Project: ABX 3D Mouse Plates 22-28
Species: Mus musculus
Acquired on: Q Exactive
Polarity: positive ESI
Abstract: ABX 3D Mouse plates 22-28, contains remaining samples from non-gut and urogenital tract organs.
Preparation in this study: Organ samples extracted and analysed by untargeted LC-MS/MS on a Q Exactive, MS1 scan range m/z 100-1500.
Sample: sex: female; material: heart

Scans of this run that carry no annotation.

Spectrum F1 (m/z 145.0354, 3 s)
Major: 122.019
Moderate: 84.960	121.966
Minor: 97.008	104.009	126.956

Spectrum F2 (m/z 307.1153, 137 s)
Major: 307.115
Moderate: 84.045	86.097	130.050
Minor: 103.010	195.134	234.102	289.103	289.141

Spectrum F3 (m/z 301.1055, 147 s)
Major: 81.070	99.080
Moderate: 85.029
Minor: 121.078

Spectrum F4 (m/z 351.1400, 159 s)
Major: 351.142
Moderate: 86.096	104.107	180.139
Minor: 54.927	85.066	90.977	102.092	184.074	202.766	307.113	317.851	343.004

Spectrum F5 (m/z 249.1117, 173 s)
Major: 107.049	175.076	189.091	217.086	249.111
Moderate: 79.055	81.034	84.960	95.049	109.028	109.065	133.065	135.044	143.086	145.065	147.081	161.096	171.080	174.900	192.911	208.944	231.100
Minor: 74.958	77.971	91.054	119.086	129.070	157.065	175.113	199.075	200.943	220.905	226.955

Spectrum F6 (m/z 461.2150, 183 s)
Major: 461.216
Moderate: 102.091
Minor: 154.885	184.074	299.867	416.013

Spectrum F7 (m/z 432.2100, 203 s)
Major: 432.208
Moderate: 86.097	184.074
Minor: 55.085	70.066	81.078	154.082	203.910	283.931	311.055	317.791

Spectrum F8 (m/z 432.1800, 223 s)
Major: 67.946	70.066	107.049	121.065	157.152	171.117	189.127	198.055	199.112	210.860	283.234	291.159	343.216

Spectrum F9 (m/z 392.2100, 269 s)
Major: 57.034	63.896	79.055	81.070	84.097	93.070	93.902	95.025	95.049	105.070	105.081	107.049	107.086	129.055	129.070	131.086	149.096	157.104	173.134	220.171	227.956	238.180	270.108	328.251	380.434

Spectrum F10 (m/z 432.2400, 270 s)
Major: 74.946	104.107	132.066	135.080	184.074	217.804	387.218

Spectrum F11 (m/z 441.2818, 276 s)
Major: 441.283
Minor: 78.054	139.842	288.176	333.705

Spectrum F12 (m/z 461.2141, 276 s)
Major: 184.073	443.206
Moderate: 228.250	303.119	371.766	417.121

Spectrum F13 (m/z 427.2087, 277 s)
Major: 427.210
Minor: 135.082	184.074

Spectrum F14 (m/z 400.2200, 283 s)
Major: 400.219
Moderate: 115.039	382.207
Minor: 226.175	304.020

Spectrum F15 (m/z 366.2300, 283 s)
Major: 107.049	366.234
Moderate: 55.018	67.055	69.070	71.086	79.055	91.055	97.065	99.080	111.044	129.070	181.212	229.075	322.130

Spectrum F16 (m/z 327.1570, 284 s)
Major: 327.157
Moderate: 104.107	157.101	184.074
Minor: 55.069

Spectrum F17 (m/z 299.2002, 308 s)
Major: 299.200
Moderate: 81.070	91.054	104.107	105.070	129.071	145.065	159.081	169.101	183.117	184.074	201.127	215.144	239.180	281.190
Minor: 56.017	79.055	93.070	95.085	117.070	119.086	143.085	145.101	147.081	155.086	197.097	216.182	221.133	225.163

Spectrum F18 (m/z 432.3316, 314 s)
Major: 81.033	83.050	93.069	95.086	184.074	192.109	332.787

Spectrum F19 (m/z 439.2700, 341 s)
Major: 439.267
Moderate: 184.074
Minor: 66.793	66.819	78.326	92.284	140.048

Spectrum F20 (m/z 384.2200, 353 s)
Major: 384.223
Moderate: 119.085
Minor: 154.026	155.141	155.155	184.073

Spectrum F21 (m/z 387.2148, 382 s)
Major: 387.214
Minor: 71.086	81.070	86.096	299.269	351.304	375.384

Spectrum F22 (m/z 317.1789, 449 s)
Major: 317.179
Minor: 91.054	117.959	119.086	138.851	227.097	269.251	289.148

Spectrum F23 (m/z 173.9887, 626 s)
Major: 62.891	117.023	118.968	132.081	144.081	152.830	159.104

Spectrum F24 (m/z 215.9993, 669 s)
Major: 87.977	173.989
Minor: 74.096	175.098

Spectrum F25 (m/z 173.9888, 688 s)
Major: 118.968	132.080	162.126
